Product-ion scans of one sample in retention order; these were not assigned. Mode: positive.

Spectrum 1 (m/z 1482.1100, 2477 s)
strong (>30%): 716.5677 766.5781
medium (5-30%): 690.5372 730.5988 780.6123 792.6300 899.6187 949.7197
weak (<5%): 692.6155 717.2614 767.5107 790.6693 1423.1294

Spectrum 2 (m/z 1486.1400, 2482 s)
strong (>30%): 692.5070 693.5494 694.6157 718.5607 719.5562 720.5594 766.5376 767.5566 768.5671 793.6279 794.5909
medium (5-30%): 706.5206 707.5755 732.5970 733.6093 734.6560 769.5802 780.5712 781.6344 782.6395 792.5837 807.6200 808.6666 951.6425 976.7108 977.7341 1427.0382
weak (<5%): 744.6226 796.6415 806.6498 876.7352 901.6857 902.6902 903.7590 950.7081 975.9772

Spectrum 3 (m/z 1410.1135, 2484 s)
strong (>30%): 692.5588 718.5689
medium (5-30%): 693.5361 694.5520 706.5786 716.5494 717.5813 732.5794 875.6011 901.6027 1351.0531
weak (<5%): 707.6465 719.5563 720.5891

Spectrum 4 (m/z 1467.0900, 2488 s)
strong (>30%): 693.7122 718.5647 719.5608 720.6550 721.6565 732.5373 733.5912 734.6147 735.6001 746.6245 747.6698 748.6989
medium (5-30%): 692.6670 694.6211 695.7075 706.7430 707.6900 708.6290 745.6548 749.5878 760.6053 761.6504 762.6322 772.6008 773.6819 774.6378 775.7385 787.7947 903.7493 916.8291 932.0718 932.7062 957.6550 1408.3201
weak (<5%): 904.6245 930.1462

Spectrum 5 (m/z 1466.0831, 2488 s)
strong (>30%): 692.5735 693.5907 694.6741 718.5953 719.6284 720.6492 732.5627 733.6439 734.6156 746.6492 747.6124 748.5815 772.6918 773.6186 774.6372
medium (5-30%): 706.6787 707.6380 708.6599 717.8111 721.7046 759.7894 760.6589 761.7194 762.7078 786.7117 787.7122 930.7106 931.6810 956.7208 957.7283 1407.1411
weak (<5%): 788.8345 805.8629 871.6887 903.6827 929.5995

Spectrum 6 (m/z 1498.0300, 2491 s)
strong (>30%): 732.6284 766.6883
medium (5-30%): 692.7261 706.6099 746.6246 780.6584 782.6785 792.5751 793.6685 806.7400 975.7302 1439.2024
weak (<5%): 704.5741 705.7076 716.1103 716.7397 718.6298 730.6836 733.4110 796.6417 808.8896 889.7734 915.7756

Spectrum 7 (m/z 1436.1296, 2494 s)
strong (>30%): 718.5774
medium (5-30%): 692.5627 717.5875 719.5822 720.6412 732.6014 744.5707 901.5879
weak (<5%): 690.6100 716.5618 733.5844 746.6494 1377.0607

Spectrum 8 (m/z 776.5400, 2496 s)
strong (>30%): 386.2798 390.2791 391.2770 392.2858
medium (5-30%): 385.2888 387.2737 591.5751 635.5681 758.5712
weak (<5%): 184.0215

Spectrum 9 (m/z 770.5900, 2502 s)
strong (>30%): 184.0186 727.4550
medium (5-30%): 184.9941 386.2233 629.5030 647.5118
weak (<5%): 186.0005 487.2303 505.2267 728.1071

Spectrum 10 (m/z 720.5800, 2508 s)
strong (>30%): 183.9999
medium (5-30%): 184.9971 186.0053

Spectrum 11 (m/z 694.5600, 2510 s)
strong (>30%): 184.0003 184.9941
medium (5-30%): 186.0092
weak (<5%): 638.4277

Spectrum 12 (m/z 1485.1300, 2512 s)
strong (>30%): 717.6231 718.6259 719.5912 766.5842 767.6025 768.6262 769.6117 793.6685
medium (5-30%): 692.6433 693.5752 716.6038 730.6870 732.7280 733.7493 742.5781 743.6112 757.7186 780.6710 781.6367 782.6849 783.7705 792.6272 795.6809 806.6954 949.7252 950.6453 1426.1312
weak (<5%): 707.6697 731.7991 756.7900 807.6376 901.6871 902.7627 926.6981 975.7373 976.7452

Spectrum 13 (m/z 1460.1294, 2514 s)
strong (>30%): 692.5583 718.5744 742.5771 768.6151
medium (5-30%): 706.5728 716.5550 717.7339 732.6746 744.6588 756.6594 782.6100 925.6995 1401.1074
weak (<5%): 693.5211 730.5634 743.5270 767.6399 769.5759 875.6024 901.7192 951.6544

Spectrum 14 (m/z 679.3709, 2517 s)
strong (>30%): 321.9826 323.2762 623.4199 662.2411
medium (5-30%): 184.0072 305.2599 567.3169
weak (<5%): 538.6040 555.5787 622.6118 660.5385

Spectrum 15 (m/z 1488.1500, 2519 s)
strong (>30%): 718.5426 719.5710 720.5710 768.5903 769.5834 770.5961
medium (5-30%): 716.5349 732.5826 733.6570 734.6252 742.5717 744.6573 745.6150 746.6609 772.6001 782.5701 783.6993 784.6077 795.7151 796.5955 902.7610 952.6023 953.7456 1429.0996
weak (<5%): 692.6383 693.5988 721.5919 743.5066 756.6014 758.6569 760.6584 771.9165 794.8314 901.7117 903.6760 951.6212

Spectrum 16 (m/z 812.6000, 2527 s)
strong (>30%): 183.9911 627.5417
medium (5-30%): 184.9692 185.9623
weak (<5%): 753.5687

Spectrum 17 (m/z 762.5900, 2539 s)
strong (>30%): 184.0128
medium (5-30%): 185.0167 186.0053
weak (<5%): 378.2373 404.2851 577.5002

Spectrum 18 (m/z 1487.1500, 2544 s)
strong (>30%): 718.5834 719.5784 768.5979 769.6081
medium (5-30%): 692.6060 732.5718 733.6498 744.6421 782.7446 783.6479 794.6200 795.6373 902.6743 951.7312 952.6528 1428.1548
weak (<5%): 693.5435 720.6597 743.5532 745.6974 770.6364 901.6964

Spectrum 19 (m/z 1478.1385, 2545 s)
strong (>30%): 718.5710 760.5871
medium (5-30%): 732.5964 734.5764 744.5837 774.6228 943.6633 1419.1422
weak (<5%): 717.6970 719.4828 761.6102 901.7258

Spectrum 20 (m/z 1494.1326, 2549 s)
strong (>30%): 734.5582 760.5651
medium (5-30%): 748.5802 774.6042 917.5846 943.6377 1435.0708
weak (<5%): 733.6726 735.3127 761.5609

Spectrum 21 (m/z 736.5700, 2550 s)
strong (>30%): 184.0162
medium (5-30%): 185.0236 186.0347 359.2343 378.2469
weak (<5%): 718.5306

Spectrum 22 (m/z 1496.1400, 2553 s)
strong (>30%): 734.5917 735.5971 736.6000 760.6000 761.6127 762.5968
medium (5-30%): 748.5895 749.6262 750.6053 774.6224 775.6854 776.5947 918.7244 944.6818 945.7124 1437.1617
weak (<5%): 917.7090 919.6720 943.6194

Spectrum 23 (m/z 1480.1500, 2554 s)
strong (>30%): 718.6074 719.5975 720.5896 760.6064 761.6175 762.5996
medium (5-30%): 732.6554 733.6360 734.6003 735.5949 736.6601 744.5985 745.6027 746.5967 774.6295 775.6355 776.6161 943.6672 944.6718 945.6455 1421.0834
weak (<5%): 748.5884 749.5990 759.6594 902.7523 903.7428 918.7344

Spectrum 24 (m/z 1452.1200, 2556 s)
strong (>30%): 692.5472 718.5595 734.5695
medium (5-30%): 732.6763 748.5917 760.5908 917.6327 1393.1130
weak (<5%): 706.5083 719.3563 735.5201 761.6003 774.5852 901.6860 943.6593

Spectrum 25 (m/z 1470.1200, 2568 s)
strong (>30%): 734.5821 735.5913 736.5664
medium (5-30%): 748.6022 749.5635 750.5952 918.6309
weak (<5%): 919.7023 1411.1206

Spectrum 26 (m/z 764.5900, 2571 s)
strong (>30%): 184.0391 185.0373 186.0450
medium (5-30%): 187.0447 623.5272 705.5386
weak (<5%): 188.0477 609.5416 721.4603

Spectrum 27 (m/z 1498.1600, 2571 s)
strong (>30%): 735.6061 736.5892 737.5920 761.6328 762.6300 763.6124
medium (5-30%): 734.5881 738.6556 749.6594 750.6379 751.7332 760.6070 764.6185 775.6370 776.6418 777.7098 920.7285 945.8076 946.7471 1439.1047
weak (<5%): 748.6609 752.5801 774.6089 778.6007 794.7663 848.8097 917.8323 918.6603 919.6846 944.5253 947.7186 1438.3748

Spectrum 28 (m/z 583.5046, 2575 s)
strong (>30%): 279.2417 565.5126
medium (5-30%): 203.1272 267.1871 269.1871 277.2039 285.1932 287.2024 425.3870 491.4779 509.4557 527.3522 583.4993
weak (<5%): 131.0179 135.0936 145.0141 173.1313 175.1717 185.2057 187.0827 189.1671 199.1596 201.0846 215.1198 219.2342 261.2640 271.2491 281.0970 297.2478 305.2926 381.4659 387.4669 471.4757 481.5314 529.5245 547.5927

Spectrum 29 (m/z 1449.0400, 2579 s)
strong (>30%): 689.6849 705.8016 718.7761 744.5758 745.6387 901.7072
medium (5-30%): 688.4356 704.7200 706.8155 707.6610 730.5676 731.6174 732.7455 733.7431 742.5405 746.8417 756.5593 758.7733 759.7158 762.9271 816.6896 832.0172 899.6807 927.5848 928.6949 943.6949 1389.9922 1431.6328
weak (<5%): 676.5537 717.4349

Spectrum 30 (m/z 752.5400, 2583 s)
strong (>30%): 364.2330 365.2379 366.2277 388.2603 390.2579 391.2474 392.2485 734.5345
medium (5-30%): 361.2359 362.2529 363.2594 387.2573 389.2723 611.5563
weak (<5%): 267.3151 366.8520 610.5406

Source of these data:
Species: Homo sapiens
MS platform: LTQ Orbitrap Velos
Preparation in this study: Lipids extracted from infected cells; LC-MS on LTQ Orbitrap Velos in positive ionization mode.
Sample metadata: treatment: icSARS-CoV infection; method: lipidomics, positive ionization, LTQ Orbitrap Velos; dose: MOI 5; strain: 2B4; time: 72 h post-infection; material: cells
Project: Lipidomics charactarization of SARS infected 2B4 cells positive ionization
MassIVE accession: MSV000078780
